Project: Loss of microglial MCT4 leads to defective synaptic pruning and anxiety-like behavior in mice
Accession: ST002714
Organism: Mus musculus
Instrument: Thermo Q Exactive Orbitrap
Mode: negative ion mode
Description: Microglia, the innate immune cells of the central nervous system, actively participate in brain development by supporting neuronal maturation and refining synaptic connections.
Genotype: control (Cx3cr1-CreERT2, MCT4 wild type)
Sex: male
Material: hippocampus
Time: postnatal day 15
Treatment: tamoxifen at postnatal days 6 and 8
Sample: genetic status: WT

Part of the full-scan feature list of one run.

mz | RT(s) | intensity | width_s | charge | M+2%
574.839 | 49 | 1.3e4 | 2 | - | -
271.081 | 49 | 1.1e4 | 4 | - | -
560.861 | 49 | 9.3e3 | 2 | - | -
364.906 | 49 | 6.0e4 | 5 | - | -
296.918 | 49 | 5.3e4 | 4 | - | -
362.890 | 49 | 4.9e4 | 6 | - | -
294.903 | 49 | 3.6e4 | 3 | - | -
380.880 | 49 | 3.4e4 | 3 | - | -
462.883 | 49 | 3.4e4 | 4 | - | -
280.908 | 49 | 3.0e4 | 6 | - | -
446.852 | 49 | 2.6e4 | 2 | - | -
378.865 | 49 | 2.4e4 | 3 | - | -
460.867 | 49 | 2.3e4 | 4 | - | -
544.829 | 49 | 2.1e4 | 3 | - | -
448.867 | 49 | 1.9e4 | 3 | - | -
116.977 | 49 | 1.9e4 | 7 | - | -
530.812 | 49 | 1.8e4 | 2 | - | -
160.967 | 49 | 1.4e4 | 6 | - | -
256.947 | 49 | 1.3e4 | 4 | - | -
280.887 | 50 | 6.4e4 | 3 | - | -
266.929 | 50 | 5.1e4 | 4 | - | -
350.890 | 50 | 4.3e4 | 3 | - | -
198.941 | 50 | 3.6e4 | 6 | - | -
282.903 | 50 | 3.6e4 | 4 | - | -
364.848 | 50 | 3.3e4 | 2 | - | -
366.864 | 50 | 2.5e4 | 2 | - | -
416.862 | 50 | 2.5e4 | 3 | - | -
218.992 | 50 | 2.3e4 | 2 | - | -
304.906 | 50 | 1.7e4 | 3 | - | -
500.823 | 50 | 1.7e4 | 2 | - | -
366.904 | 50 | 1.7e4 | 4 | - | -
242.931 | 50 | 1.7e4 | 2 | - | -
146.951 | 50 | 1.7e4 | 3 | - | -
203.018 | 50 | 1.5e4 | 3 | - | -
394.859 | 50 | 1.5e4 | 2 | - | -
516.797 | 50 | 1.4e4 | 2 | - | -
418.877 | 50 | 1.4e4 | 2 | - | -
266.912 | 50 | 1.2e4 | 4 | - | -
264.913 | 50 | 8.8e4 | 4 | - | -
348.874 | 50 | 5.2e4 | 3 | - | -
268.887 | 50 | 2.7e4 | 3 | - | -
212.920 | 50 | 2.5e4 | 4 | - | -
336.875 | 50 | 2.4e4 | 3 | - | -
236.939 | 50 | 2.3e4 | 3 | - | -
432.836 | 50 | 2.1e4 | 3 | - | -
418.820 | 50 | 2.1e4 | 3 | - | -
296.882 | 50 | 2.1e4 | 4 | - | -
289.067 | 50 | 1.9e4 | 5 | - | -
320.880 | 50 | 1.7e4 | 3 | - | -
352.849 | 50 | 1.5e4 | 2 | - | -
316.927 | 50 | 1.4e4 | 3 | - | -
282.886 | 50 | 1.4e4 | 3 | - | -
320.900 | 50 | 1.3e4 | 3 | - | -
364.869 | 50 | 1.2e4 | 3 | - | -
350.873 | 50 | 1.2e4 | 3 | - | -
264.028 | 50 | 1.2e4 | 3 | - | -
400.888 | 50 | 1.0e4 | 2 | - | -
136.027 | 50 | 9.2e3 | 2 | - | -
300.889 | 50 | 8.4e3 | 3 | - | -
386.872 | 50 | 8.1e3 | 2 | - | -
237.988 | 50 | 7.9e3 | 11 | - | -
266.872 | 51 | 9.4e4 | 4 | - | -
234.923 | 51 | 8.5e4 | 4 | - | -
334.859 | 51 | 5.9e4 | 3 | - | -
131.081 | 51 | 4.5e4 | 10 | - | -
306.864 | 51 | 4.4e4 | 3 | - | -
318.885 | 51 | 4.2e4 | 3 | - | -
252.913 | 51 | 3.9e4 | 3 | - | -
290.890 | 51 | 3.4e4 | 3 | - | -
350.833 | 51 | 3.3e4 | 3 | - | -
184.925 | 51 | 3.0e4 | 4 | - | -
268.870 | 51 | 2.5e4 | 4 | - | -
252.896 | 51 | 2.3e4 | 4 | - | -
198.074 | 51 | 2.2e4 | 3 | - | -
102.961 | 51 | 2.1e4 | 8 | - | -
372.835 | 51 | 2.0e4 | 3 | - | -
228.064 | 51 | 1.9e4 | 11 | - | -
322.838 | 51 | 1.8e4 | 3 | - | -
402.846 | 51 | 1.8e4 | 3 | - | -
336.857 | 51 | 1.7e4 | 3 | - | -
388.810 | 51 | 1.6e4 | 3 | - | -
257.065 | 51 | 1.5e4 | 6 | - | -
390.825 | 51 | 1.5e4 | 3 | - | -
224.901 | 51 | 1.5e4 | 3 | - | -
374.851 | 51 | 1.4e4 | 3 | - | -
302.911 | 51 | 1.4e4 | 3 | - | -
300.964 | 51 | 1.4e4 | 5 | - | -
286.874 | 51 | 1.1e4 | 3 | - | -
350.854 | 51 | 1.0e4 | 2 | - | -
267.963 | 51 | 1.0e4 | 5 | - | -
318.864 | 51 | 9.6e3 | 3 | - | -
102.955 | 51 | 9.0e3 | 7 | - | -
352.831 | 51 | 9.0e3 | 2 | - | -
222.902 | 51 | 8.4e4 | 4 | - | -
168.951 | 51 | 5.2e4 | 5 | - | -
206.928 | 51 | 5.0e4 | 5 | - | -
238.876 | 51 | 3.9e4 | 4 | - | -
182.909 | 51 | 3.8e4 | 5 | - | -
304.848 | 51 | 3.7e4 | 3 | - | -
288.875 | 51 | 3.2e4 | 4 | - | -
180.930 | 51 | 2.9e4 | 8 | - | -
214.048 | 51 | 2.9e4 | 3 | - | -
216.897 | 51 | 2.6e4 | 5 | - | -
236.917 | 51 | 2.1e4 | 6 | - | -
320.822 | 51 | 2.0e4 | 3 | - | -
282.866 | 51 | 1.9e4 | 3 | - | -
218.949 | 51 | 1.8e4 | 5 | - | -
238.859 | 51 | 1.5e4 | 5 | - | -
187.119 | 51 | 1.4e4 | 5 | - | -
274.916 | 51 | 1.2e4 | 3 | - | -
190.954 | 51 | 1.1e4 | 5 | - | -
202.912 | 51 | 1.0e4 | 5 | - | -
300.859 | 51 | 1.0e4 | 3 | - | -
228.915 | 51 | 9.2e3 | 5 | - | -
118.929 | 51 | 9.1e3 | 3 | - | -
356.862 | 51 | 7.9e3 | 2 | - | -
302.890 | 51 | 7.7e3 | 5 | - | -
220.887 | 52 | 8.6e4 | 5 | - | -
178.941 | 52 | 8.0e4 | 8 | - | -
162.967 | 52 | 7.8e4 | 36 | - | -
236.861 | 52 | 7.6e4 | 4 | - | -
160.948 | 52 | 7.6e4 | 5 | - | -
222.134 | 52 | 4.9e4 | 5 | - | -
192.957 | 52 | 4.0e4 | 8 | - | -
166.935 | 52 | 3.9e4 | 5 | - | -
164.956 | 52 | 3.6e4 | 13 | - | -
204.912 | 52 | 2.9e4 | 6 | - | -
260.879 | 52 | 2.6e4 | 5 | - | -
123.979 | 52 | 2.3e4 | 7 | - | -
196.925 | 52 | 2.2e4 | 5 | - | -
276.853 | 52 | 2.2e4 | 4 | - | -
200.923 | 52 | 2.2e4 | 6 | - | -
72.968 | 52 | 2.0e4 | 9 | - | -
188.902 | 52 | 1.7e4 | 6 | - | -
220.944 | 52 | 1.6e4 | 6 | - | -
223.972 | 52 | 1.5e4 | 6 | - | -
207.998 | 52 | 1.4e4 | 14 | - | -
384.995 | 52 | 1.4e4 | 8 | - | -
153.066 | 52 | 1.3e4 | 6 | - | -
138.940 | 52 | 1.3e4 | 6 | - | -
266.892 | 52 | 1.3e4 | 3 | - | -
270.003 | 52 | 1.2e4 | 8 | - | -
222.885 | 52 | 1.1e4 | 4 | - | -
251.989 | 52 | 1.1e4 | 6 | - | -
255.987 | 52 | 1.1e4 | 8 | - | -
211.060 | 52 | 9.8e3 | 4 | - | -
205.035 | 52 | 9.2e3 | 6 | - | -
286.948 | 52 | 9.1e3 | 8 | - | -
244.938 | 52 | 9.0e3 | 11 | - | -
139.974 | 52 | 8.8e3 | 8 | - | -
258.953 | 52 | 8.2e3 | 9 | - | -
233.030 | 52 | 8.1e3 | 7 | - | -
358.799 | 52 | 8.1e3 | 3 | - | -
336.817 | 52 | 7.9e3 | 2 | - | -
183.017 | 52 | 7.4e3 | 5 | - | -
306.846 | 52 | 6.7e3 | 3 | - | -
195.085 | 52 | 6.1e3 | 3 | - | -
312.925 | 52 | 5.6e3 | 7 | - | -
194.102 | 52 | 4.1e4 | 5 | - | -
208.118 | 52 | 3.7e4 | 5 | - | -
178.933 | 52 | 3.0e4 | 8 | - | -
184.001 | 52 | 2.8e4 | 7 | - | -
198.904 | 52 | 2.3e4 | 4 | - | -
230.913 | 52 | 1.5e4 | 7 | - | -
134.924 | 52 | 1.3e4 | 8 | - | -
214.939 | 52 | 1.2e4 | 13 | - | -
254.874 | 52 | 1.1e4 | 5 | - | -
232.892 | 52 | 1.1e4 | 6 | - | -
95.984 | 52 | 1.1e4 | 8 | - | -
118.956 | 52 | 1.1e4 | 9 | - | -
320.842 | 52 | 9.6e3 | 3 | - | -
256.863 | 52 | 9.5e3 | 4 | - | -
228.906 | 52 | 9.5e3 | 12 | - | -
244.905 | 52 | 9.3e3 | 6 | - | -
284.873 | 52 | 8.9e3 | 4 | - | -
342.825 | 52 | 8.4e3 | 4 | - | -
154.914 | 52 | 8.2e3 | 3 | - | -
216.928 | 52 | 7.9e3 | 12 | - | -
169.985 | 52 | 7.8e3 | 5 | - | -
216.918 | 52 | 7.6e3 | 8 | - | -
147.029 | 52 | 6.1e3 | 6 | - | -
160.060 | 52 | 5.8e3 | 49 | - | -
303.083 | 53 | 1.2e4 | 6 | - | -
130.050 | 53 | 1.1e4 | 23 | - | -
168.017 | 53 | 9.4e3 | 6 | - | -
184.946 | 53 | 8.8e3 | 6 | - | -
270.848 | 53 | 8.2e3 | 4 | - | -
310.910 | 53 | 7.1e3 | 7 | - | -
150.946 | 53 | 3.0e4 | 11 | - | -
182.930 | 53 | 2.3e4 | 7 | - | -
254.863 | 53 | 9.2e3 | 5 | - | -
174.917 | 53 | 9.2e3 | 6 | - | -
230.922 | 53 | 7.0e3 | 12 | - | -
154.883 | 53 | 6.2e3 | 5 | - | -
190.891 | 53 | 5.9e3 | 3 | - | -
270.935 | 53 | 5.1e3 | 7 | - | -
223.993 | 53 | 4.5e3 | 3 | - | -
100.984 | 54 | 5.4e4 | 43 | - | -
194.936 | 54 | 2.1e4 | 13 | - | -
142.997 | 54 | 1.7e4 | 10 | - | -
118.931 | 54 | 8.9e3 | 4 | - | -
232.902 | 54 | 7.6e3 | 7 | - | -
256.919 | 54 | 5.8e3 | 6 | - | -
236.887 | 54 | 5.6e3 | 9 | - | -
211.996 | 54 | 5.4e3 | 10 | - | -
168.027 | 54 | 3.0e4 | 18 | - | -
172.928 | 54 | 1.8e4 | 9 | - | -
210.913 | 54 | 1.5e4 | 12 | - | -
238.888 | 54 | 1.4e4 | 11 | - | -
369.021 | 54 | 1.1e4 | 13 | - | -
282.857 | 54 | 8.7e3 | 6 | - | -
268.899 | 54 | 7.6e3 | 9 | - | -
194.876 | 54 | 7.6e3 | 12 | - | -
154.011 | 54 | 7.2e3 | 14 | - | -
296.894 | 54 | 6.5e3 | 6 | - | -
175.043 | 54 | 6.2e3 | 26 | - | -
156.954 | 54 | 5.5e3 | 25 | - | -
98.972 | 54 | 4.7e3 | 25 | - | -
168.972 | 54 | 4.6e3 | 8 | - | -
133.013 | 55 | 3.2e4 | 13 | - | -
172.916 | 55 | 2.0e4 | 12 | - | -
200.911 | 55 | 1.2e4 | 13 | - | -
90.026 | 55 | 1.1e4 | 32 | - | -
115.013 | 55 | 1.1e4 | 52 | - | -
272.933 | 55 | 7.4e3 | 10 | - | -
227.201 | 55 | 5.2e3 | 5 | - | -
306.076 | 55 | 1.2e4 | 18 | - | -
105.018 | 55 | 6.7e3 | 54 | - | -
214.927 | 56 | 9.3e3 | 10 | - | -
212.910 | 56 | 5.5e3 | 29 | - | -
226.996 | 56 | 1.5e4 | 16 | - | -
168.042 | 56 | 1.3e4 | 16 | - | -
136.961 | 56 | 7.4e3 | 20 | - | -
154.974 | 56 | 4.5e3 | 4 | - | -
161.893 | 57 | 1.6e4 | 44 | - | -
99.990 | 57 | 7.8e3 | 10 | - | -
187.108 | 57 | 7.5e3 | 6 | - | -
280.899 | 57 | 3.8e3 | 3 | - | -
345.023 | 57 | 7.0e3 | 13 | - | -
305.029 | 58 | 2.5e4 | 3 | - | -
351.034 | 58 | 2.3e4 | 3 | - | -
289.055 | 58 | 2.1e4 | 3 | - | -
335.061 | 58 | 1.8e4 | 4 | - | -
365.050 | 58 | 1.4e4 | 3 | - | -
290.944 | 58 | 1.2e4 | 11 | - | -
323.029 | 58 | 8.9e3 | 11 | - | -
338.066 | 58 | 6.9e3 | 14 | - | -
229.011 | 58 | 6.2e3 | 22 | - | -
351.055 | 58 | 6.2e3 | 2 | - | -
241.059 | 58 | 6.1e3 | 24 | - | -
163.966 | 58 | 3.8e3 | 5 | - | -
348.043 | 58 | 9.3e3 | 24 | - | -
164.963 | 58 | 4.2e3 | 4 | - | -
282.084 | 59 | 4.1e4 | 3 | - | -
227.067 | 59 | 2.7e4 | 3 | - | -
342.087 | 59 | 1.3e4 | 8 | - | -
138.979 | 59 | 8.1e3 | 30 | - | -
134.046 | 59 | 4.8e4 | 12 | - | -
139.050 | 59 | 1.6e4 | 54 | - | -
362.050 | 59 | 1.2e4 | 14 | - | -
84.019 | 59 | 9.6e3 | 47 | - | -
111.055 | 59 | 8.0e3 | 52 | - | -
128.045 | 59 | 4.2e3 | 40 | - | -
76.968 | 60 | 3.6e4 | 47 | - | -
149.046 | 60 | 6.1e3 | 25 | - | -
222.976 | 60 | 4.5e3 | 4 | - | -
91.029 | 60 | 7.0e4 | 57 | - | -
96.959 | 60 | 6.8e4 | 43 | - | -
134.972 | 60 | 4.6e4 | 46 | - | -
107.024 | 60 | 4.3e4 | 53 | - | -
158.892 | 60 | 1.4e4 | 43 | - | -
96.975 | 60 | 1.4e4 | 38 | - | -
98.970 | 60 | 1.3e4 | 30 | - | -
112.039 | 60 | 1.1e4 | 61 | - | -
155.045 | 60 | 1.0e4 | 52 | - | -
156.000 | 60 | 9.5e3 | 51 | - | -
164.045 | 60 | 8.9e3 | 45 | - | -
94.028 | 60 | 8.5e3 | 53 | - | -
79.029 | 60 | 7.4e3 | 18 | - | -
178.962 | 60 | 7.3e3 | 30 | - | -
150.030 | 60 | 6.3e3 | 19 | - | -
171.005 | 60 | 6.1e3 | 33 | - | -
109.003 | 60 | 5.0e3 | 7 | - | -
108.055 | 60 | 4.8e3 | 20 | - | -
92.024 | 61 | 7.7e4 | 54 | - | -
113.034 | 61 | 6.4e4 | 52 | - | -
122.035 | 61 | 4.9e4 | 53 | - | -
95.979 | 61 | 4.2e4 | 47 | - | -
121.039 | 61 | 3.8e4 | 19 | - | -
136.050 | 61 | 3.6e4 | 50 | - | -
125.034 | 61 | 3.4e4 | 53 | - | -
174.946 | 61 | 2.5e4 | 31 | - | -
134.035 | 61 | 2.3e4 | 48 | - | -
116.034 | 61 | 2.0e4 | 52 | - | -
140.045 | 61 | 1.9e4 | 41 | - | -
100.002 | 61 | 1.9e4 | 53 | - | -
105.044 | 61 | 1.9e4 | 59 | - | -
102.018 | 61 | 1.8e4 | 54 | - | -
152.926 | 61 | 1.7e4 | 23 | - | -
164.894 | 61 | 1.6e4 | 42 | - | -
150.066 | 61 | 1.2e4 | 34 | - | -
138.029 | 61 | 1.2e4 | 30 | - | -
152.045 | 61 | 1.2e4 | 28 | - | -
169.061 | 61 | 1.1e4 | 54 | - | -
156.920 | 61 | 1.1e4 | 26 | - | -
88.986 | 61 | 1.0e4 | 36 | - | -
120.019 | 61 | 9.8e3 | 23 | - | -
141.029 | 61 | 9.6e3 | 29 | - | -
104.024 | 61 | 9.0e3 | 15 | - | -
166.061 | 61 | 8.1e3 | 34 | - | -
163.061 | 61 | 7.8e3 | 30 | - | -
127.013 | 61 | 7.7e3 | 50 | - | -
121.050 | 61 | 6.9e3 | 13 | - | -
131.035 | 61 | 6.4e3 | 21 | - | -
126.018 | 61 | 6.1e3 | 49 | - | -
153.029 | 61 | 5.9e3 | 5 | - | -
201.112 | 61 | 5.9e3 | 4 | - | -
175.061 | 61 | 5.4e3 | 15 | - | -
137.045 | 61 | 5.3e3 | 22 | - | -
84.020 | 61 | 5.0e3 | 47 | - | -
193.072 | 61 | 4.9e3 | 11 | - | -
98.954 | 61 | 4.7e3 | 6 | - | -
116.024 | 61 | 4.7e3 | 19 | - | -
192.948 | 61 | 4.6e3 | 37 | - | -
154.946 | 61 | 2.5e4 | 47 | - | -
126.029 | 61 | 1.0e4 | 31 | - | -
151.050 | 61 | 7.1e3 | 14 | - | -
200.968 | 61 | 6.6e3 | 47 | - | -
254.959 | 61 | 5.8e3 | 36 | - | -
100.932 | 61 | 4.4e3 | 18 | - | -
170.056 | 61 | 3.7e3 | 6 | - | -
383.114 | 62 | 7.3e3 | 3 | - | -
155.902 | 62 | 6.4e3 | 26 | - | -
215.009 | 62 | 5.0e3 | 6 | - | -
192.919 | 62 | 5.0e3 | 30 | - | -
137.936 | 62 | 3.5e3 | 4 | - | -
180.921 | 62 | 1.1e4 | 37 | - | -
118.950 | 62 | 7.4e3 | 18 | - | -
162.066 | 62 | 5.9e3 | 28 | - | -
164.056 | 62 | 3.8e3 | 4 | - | -
110.034 | 63 | 2.8e4 | 54 | - | -
96.976 | 63 | 2.3e4 | 47 | - | -
84.027 | 63 | 2.1e4 | 53 | - | -
118.040 | 63 | 1.1e4 | 36 | - | -
81.044 | 63 | 7.2e3 | 32 | - | -
202.002 | 63 | 6.2e3 | 29 | - | -
156.004 | 63 | 5.0e3 | 42 | - | -
241.082 | 63 | 4.5e3 | 12 | - | -
194.923 | 63 | 4.3e3 | 2 | - | -
248.909 | 63 | 3.9e3 | 6 | - | -
82.028 | 63 | 7.5e4 | 77 | - | -
108.019 | 63 | 3.1e4 | 52 | - | -
101.034 | 63 | 2.2e4 | 57 | - | -
98.034 | 63 | 1.6e4 | 56 | - | -
135.019 | 63 | 6.7e3 | 28 | - | -
240.870 | 63 | 6.1e3 | 38 | - | -
178.061 | 63 | 5.7e3 | 48 | - | -
222.914 | 63 | 4.8e3 | 22 | - | -
168.988 | 63 | 4.5e3 | 4 | - | -
94.040 | 63 | 4.1e3 | 11 | - | -
226.948 | 64 | 4.2e3 | 12 | - | -
148.050 | 64 | 1.9e4 | 54 | - | -
156.942 | 64 | 1.8e4 | 40 | - | -
94.982 | 64 | 5.2e3 | 8 | - | -
137.890 | 64 | 5.1e3 | 25 | - | -
83.026 | 64 | 5.0e3 | 6 | - | -
157.051 | 64 | 4.4e3 | 7 | - | -
93.027 | 64 | 3.3e3 | 5 | - | -
172.957 | 65 | 9.3e4 | 48 | - | -
365.135 | 65 | 2.4e4 | 7 | - | -
99.924 | 65 | 1.2e4 | 52 | - | -
226.927 | 65 | 1.0e4 | 37 | - | -
196.901 | 65 | 1.0e4 | 24 | - | -
190.930 | 65 | 5.3e3 | 4 | - | -
154.974 | 65 | 3.9e3 | 5 | - | -
204.983 | 65 | 3.5e3 | 4 | - | -
125.059 | 65 | 3.1e3 | 5 | - | -
66.008 | 65 | 9.9e3 | 31 | - | -
196.894 | 65 | 6.2e3 | 25 | - | -
196.935 | 65 | 4.7e3 | 9 | - | -
147.066 | 65 | 4.2e3 | 9 | - | -
100.998 | 66 | 5.8e4 | 3 | - | -
96.008 | 66 | 2.2e4 | 54 | - | -
93.008 | 66 | 1.3e4 | 38 | - | -
65.997 | 66 | 1.3e4 | 52 | - | -
97.003 | 66 | 1.2e4 | 23 | - | -
123.019 | 66 | 1.2e4 | 32 | - | -
90.008 | 66 | 1.1e4 | 23 | - | -
124.014 | 66 | 1.1e4 | 4 | - | -
94.003 | 66 | 9.0e3 | 7 | - | -
76.002 | 66 | 6.3e3 | 40 | - | -
67.029 | 66 | 5.1e3 | 41 | - | -
166.983 | 67 | 9.3e3 | 49 | - | -
185.081 | 67 | 3.7e3 | 8 | - | -
132.981 | 67 | 1.0e5 | 25 | - | -
136.890 | 67 | 4.0e4 | 38 | - | -
173.956 | 67 | 1.1e4 | 46 | - | -
354.061 | 67 | 8.8e3 | 32 | - | -
119.024 | 67 | 8.7e3 | 39 | - | -
230.904 | 67 | 5.8e3 | 23 | - | -
